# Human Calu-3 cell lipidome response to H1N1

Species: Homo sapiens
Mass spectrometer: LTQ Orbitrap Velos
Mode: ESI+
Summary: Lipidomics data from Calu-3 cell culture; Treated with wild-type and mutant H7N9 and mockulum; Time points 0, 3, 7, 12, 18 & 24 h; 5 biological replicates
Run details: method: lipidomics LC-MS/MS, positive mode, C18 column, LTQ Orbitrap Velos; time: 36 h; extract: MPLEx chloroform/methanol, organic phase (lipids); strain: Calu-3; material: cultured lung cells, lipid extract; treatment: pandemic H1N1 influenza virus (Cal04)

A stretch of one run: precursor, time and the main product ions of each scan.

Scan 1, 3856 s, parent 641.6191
Tall, over 25%: 555.7391; 623.7246
Medium, 5 to 25%: 165.0681; 219.1837; 282.2958; 297.3326; 311.2207; 313.3352; 371.3450; 373.4606; 437.4996; 466.1696; 507.5972; 509.3026; 538.2652; 545.4428; 551.4273; 557.5961; 565.4633; 569.4498; 585.4261; 589.4656; 624.8237; 625.8675; 629.4557
Short, up to 5%: 177.0813; 209.1136; 253.1735

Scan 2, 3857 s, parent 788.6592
Tall, over 25%: 184.1802; 461.2592; 462.2057
Medium, 5 to 25%: 280.0396; 459.2570; 463.2572; 476.4100; 522.1899; 532.4131; 551.3080; 647.6534; 664.7177; 770.5452
Short, up to 5%: 186.1238; 451.3322; 460.1911; 477.5854; 505.2891; 616.8131; 730.8225; 765.5718

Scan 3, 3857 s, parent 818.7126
Tall, over 25%: 184.0166; 800.8058
Medium, 5 to 25%: 185.0039; 186.0264; 633.7041; 677.7256; 759.6233
Short, up to 5%: 548.5402; 801.7146

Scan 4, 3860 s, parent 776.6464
Tall, over 25%: 184.0038
Medium, 5 to 25%: 184.9951; 186.1288; 591.5992; 652.6743
Short, up to 5%: 450.3574; 593.3987; 635.7849; 653.7148; 709.5258

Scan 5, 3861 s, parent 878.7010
Tall, over 25%: 183.9573; 819.7015
Medium, 5 to 25%: 695.5658; 737.7280; 860.6245; 878.7051
Short, up to 5%: 592.5021; 709.4291; 818.6200; 861.8722

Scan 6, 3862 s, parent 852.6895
Tall, over 25%: 184.0138; 711.6731; 793.6564
Medium, 5 to 25%: 754.6235; 792.6216; 809.8666; 834.6660; 843.2222
Short, up to 5%: 405.4509; 549.9709; 643.7456; 645.6327; 669.6693; 672.7208; 690.8479; 809.2290; 819.4166; 826.9700; 835.6050

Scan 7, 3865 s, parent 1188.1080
Tall, over 25%: 287.1909; 617.5278; 627.4872; 710.4714; 771.8817; 780.8094; 795.0447; 847.8398; 954.5743; 1058.7462; 1077.3909; 1092.7250; 1094.9011; 1128.0559; 1129.8569; 1144.4740; 1157.8193; 1169.9277; 1172.3123
Medium, 5 to 25%: 426.2327; 470.4826; 572.0457; 693.2416; 772.7521; 1027.1306; 1067.3604; 1102.7520; 1143.8323

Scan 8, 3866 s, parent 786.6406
Tall, over 25%: 184.0251; 392.2810; 395.3644
Medium, 5 to 25%: 364.2309; 420.4254; 423.4234; 474.4668; 727.5765; 768.7249
Short, up to 5%: 294.3230; 393.1692; 645.7339

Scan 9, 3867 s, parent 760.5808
Tall, over 25%: 184.0301
Medium, 5 to 25%: 392.3130; 619.6665
Short, up to 5%: 364.3448; 369.4504; 742.8036; 743.7454

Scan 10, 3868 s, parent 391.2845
Tall, over 25%: 294.3530
Medium, 5 to 25%: 211.1273; 261.1736
Short, up to 5%: 139.1614; 333.1095; 351.9750; 363.2975; 383.9688

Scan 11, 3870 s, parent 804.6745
Tall, over 25%: 184.0511; 709.4174
Medium, 5 to 25%: 186.0528; 314.3365; 523.4002; 547.4630; 548.6276; 551.1890; 680.7837; 748.3826; 749.4685; 761.5641; 786.7365
Short, up to 5%: 185.0236; 286.1472; 306.2778; 375.0020; 538.5754; 539.6832; 540.5964; 549.2415; 552.1152; 566.6610; 578.8806; 610.4395; 746.6166; 747.7732; 787.7977

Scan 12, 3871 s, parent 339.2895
Tall, over 25%: 135.0389; 247.2089; 265.2345
Medium, 5 to 25%: 95.1251; 97.1269; 109.1286; 121.0831; 137.0865; 149.1361; 151.1283; 177.1422; 181.1591; 191.2440
Short, up to 5%: 99.1044; 110.9759; 123.1486; 125.1436; 164.1987; 165.1892; 175.1165; 199.1337; 209.1976; 241.1589; 283.2733; 310.3074

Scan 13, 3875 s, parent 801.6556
Tall, over 25%: 183.9958; 801.6641
Medium, 5 to 25%: 185.0517
Short, up to 5%: 483.4601; 532.8158; 533.4644; 561.6240; 741.4375; 742.7758; 783.2607

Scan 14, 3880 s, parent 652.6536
Tall, over 25%: 634.6476
Medium, 5 to 25%: 297.3671; 635.4632
Short, up to 5%: 311.3326; 597.2421; 632.6426

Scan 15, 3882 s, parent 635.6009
Tall, over 25%: 264.2678; 265.2713; 266.2750; 268.2990; 617.6400
Medium, 5 to 25%: 252.2685; 253.2719; 254.2744; 267.2791; 269.3029; 282.2784; 283.2817; 284.2858; 286.3083
Short, up to 5%: 95.0858; 97.1010; 101.9757; 109.1004; 111.1167; 121.1007; 123.1160; 285.2896; 287.3147; 369.3897

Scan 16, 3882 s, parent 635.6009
Tall, over 25%: 617.6617
Medium, 5 to 25%: 264.2214; 265.2961; 266.3142; 267.2345; 605.7019; 618.9744
Short, up to 5%: 369.4391; 370.3424; 383.0978; 393.6609; 615.8448

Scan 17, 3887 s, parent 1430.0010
Tall, over 25%: 527.7361; 550.3447; 575.7205; 577.7798; 820.6362; 852.4028; 1090.0215; 1109.7030; 1173.7137; 1331.0331; 1361.1199; 1373.0485; 1384.8339; 1409.7213; 1412.5225; 1421.3969
Medium, 5 to 25%: 574.5479; 602.4404; 680.5325; 777.9501; 811.7283; 834.4552; 901.8600; 1160.6359; 1344.8386; 1369.8926; 1377.0573; 1379.8496

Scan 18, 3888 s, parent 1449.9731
Tall, over 25%: 575.5370; 601.5589; 849.5088; 875.5348
Medium, 5 to 25%: 603.5691; 847.5297; 857.4908; 877.5079
Short, up to 5%: 573.6007; 831.5498; 850.5658; 876.3351

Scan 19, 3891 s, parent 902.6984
Tall, over 25%: 184.0853; 842.5540; 843.6757
Medium, 5 to 25%: 464.2847; 520.4841; 719.7465; 761.7549; 859.6960; 883.9301; 884.8428; 885.5338
Short, up to 5%: 492.4267; 493.5056; 518.4155; 521.8199; 546.4742; 592.6088; 617.8069; 618.6123; 620.7268; 646.6260; 694.5468; 697.8425; 709.6365; 723.7787; 779.7504; 867.9664; 872.6521

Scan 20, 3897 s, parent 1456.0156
Tall, over 25%: 850.6849; 877.6016; 1157.6421; 1420.8102; 1437.9200
Medium, 5 to 25%: 490.6526; 566.3442; 578.7678; 593.2559; 601.9894; 607.7800; 746.7303; 793.1013; 836.6936; 851.5565; 852.5726; 853.6184; 855.4741; 863.7687; 870.7942; 975.5375; 1018.8051; 1075.0797; 1117.8645; 1255.7986; 1376.6385; 1383.9724; 1395.9034

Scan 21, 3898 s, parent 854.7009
Tall, over 25%: 184.0052; 836.7604
Medium, 5 to 25%: 185.1214; 332.2778; 363.2872; 592.5068; 598.5281; 600.3867; 614.5493; 623.5293; 660.7961; 669.4889; 784.1260; 795.6470; 796.5688; 826.7183; 835.9247; 845.6813
Short, up to 5%: 320.9513; 334.1926; 587.9513; 645.6447; 668.4154; 686.8815; 794.4969; 799.1294

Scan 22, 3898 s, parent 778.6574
Tall, over 25%: 184.0729
Medium, 5 to 25%: 124.9996; 185.0765; 186.0772
Short, up to 5%: 146.9816; 654.6145

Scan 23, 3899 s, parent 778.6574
Tall, over 25%: 183.9753; 654.6262
Medium, 5 to 25%: 184.9675; 186.0707; 392.2582; 760.7230
Short, up to 5%: 593.6344; 632.7109; 637.5671; 655.4331; 735.6976; 743.7062

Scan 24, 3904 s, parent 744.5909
Tall, over 25%: 184.0119
Medium, 5 to 25%: 504.5585; 603.6456; 684.6234; 725.7197; 726.6893
Short, up to 5%: 480.4980; 683.6248; 685.6029

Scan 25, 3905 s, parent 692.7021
Tall, over 25%: 184.0225; 674.5237; 675.5130
Medium, 5 to 25%: 309.3510
Short, up to 5%: 185.0296; 269.0440; 347.0633; 408.4083; 435.6501; 437.0960; 469.4624; 489.5178; 491.5644; 497.6660; 505.4530; 521.3188; 534.6356; 566.3109; 632.5313; 634.6804; 656.8313; 657.9135; 662.9322; 667.9650; 672.6595; 683.1172; 684.1206

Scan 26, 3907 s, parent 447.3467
Tall, over 25%: 141.0977; 289.1056; 307.2285
Medium, 5 to 25%: 99.1281; 289.7306; 429.3425
Short, up to 5%: 149.0963; 287.1738; 343.1606; 403.4881; 430.4533; 431.1138

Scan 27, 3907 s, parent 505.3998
Tall, over 25%: 445.0976; 461.3795; 487.3745
Medium, 5 to 25%: 125.1102; 136.0928; 212.1846; 215.0331; 273.2431; 291.2508; 305.2873; 311.1605; 373.2103; 375.0755; 378.3154; 401.4093; 407.3131; 416.0393; 420.3212; 433.4910; 443.6518; 449.3950; 451.0701; 457.9205; 463.0304; 469.2886; 477.3769; 488.3472
Short, up to 5%: 298.0344

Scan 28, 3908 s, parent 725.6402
Tall, over 25%: 364.2544; 365.2924; 627.5921; 666.5503; 682.6470; 707.5659
Medium, 5 to 25%: 311.3341; 339.3747; 361.3358; 362.2938; 371.2787; 632.1450; 665.3202; 667.5066; 681.8895; 706.8351; 708.5944; 717.1871
Short, up to 5%: 426.3500; 447.4542; 460.3953; 517.6276; 583.8112; 597.5391; 601.6907; 650.6759; 651.6205; 679.6949

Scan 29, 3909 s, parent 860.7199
Tall, over 25%: 801.4617; 817.7924; 842.7550
Medium, 5 to 25%: 412.3997; 439.4285; 490.5186; 495.4656; 496.4154; 522.5638; 575.9811; 593.8348; 621.5909; 668.6376; 700.1869; 719.6631; 726.2043; 737.8623; 760.5507; 773.7700; 780.8588; 800.5521; 802.6604; 818.6056; 828.7867; 833.8037; 842.0747; 844.1947; 851.5671

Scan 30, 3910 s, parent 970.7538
Tall, over 25%: 467.5477; 574.5780; 641.2200; 844.2845; 894.3306; 910.5968; 911.6577; 915.3615; 933.9564; 952.1681; 953.0277
Medium, 5 to 25%: 259.0620; 504.5938; 511.3036; 544.6393; 603.5378; 672.7126; 701.5835; 715.7401; 811.8890; 835.4148; 848.8129; 857.6349; 867.4706; 868.9629; 888.9154; 936.5757; 954.1366
